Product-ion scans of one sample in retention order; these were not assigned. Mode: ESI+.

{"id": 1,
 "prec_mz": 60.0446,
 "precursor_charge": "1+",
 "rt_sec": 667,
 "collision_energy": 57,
 "mz": [59.978, 60.045, 60.081],
 "height": [1, 100, 5]}

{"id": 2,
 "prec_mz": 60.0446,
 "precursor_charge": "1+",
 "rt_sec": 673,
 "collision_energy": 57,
 "mz": [60.045, 60.081],
 "height": [100, 6]}

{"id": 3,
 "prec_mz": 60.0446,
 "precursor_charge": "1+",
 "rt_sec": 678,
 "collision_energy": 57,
 "mz": [60.045, 60.081],
 "height": [100, 9]}

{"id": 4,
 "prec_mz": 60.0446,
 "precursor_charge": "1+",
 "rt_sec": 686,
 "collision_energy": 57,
 "mz": [60.045, 60.081],
 "height": [100, 9]}

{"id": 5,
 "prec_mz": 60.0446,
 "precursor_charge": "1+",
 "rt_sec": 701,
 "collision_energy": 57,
 "mz": [60.045, 60.081],
 "height": [100, 10]}

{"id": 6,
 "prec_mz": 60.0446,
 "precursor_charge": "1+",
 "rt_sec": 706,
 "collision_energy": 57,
 "mz": [60.045, 60.081],
 "height": [100, 8]}

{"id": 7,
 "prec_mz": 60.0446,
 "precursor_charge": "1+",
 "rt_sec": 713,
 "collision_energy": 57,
 "mz": [60.045, 60.081],
 "height": [100, 8]}

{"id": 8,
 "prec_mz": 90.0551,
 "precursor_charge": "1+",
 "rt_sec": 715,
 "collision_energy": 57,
 "mz": [72.081, 90.055],
 "height": [100, 21]}

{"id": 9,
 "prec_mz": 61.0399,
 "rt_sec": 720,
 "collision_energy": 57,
 "mz": [52.472, 59.190, 61.040],
 "height": [2, 2, 100]}

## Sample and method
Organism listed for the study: Eggerthella lenta
Instrument: Thermo Q Exactive HF hybrid Orbitrap
This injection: time: 44; arg group: HR; strain: 2243; chromatography: HILIC; ACQUITY UPLC BEH Amide (150 x 2.1mm,1.7um); time point: TP3; material: Bacterial culture supernatant
Data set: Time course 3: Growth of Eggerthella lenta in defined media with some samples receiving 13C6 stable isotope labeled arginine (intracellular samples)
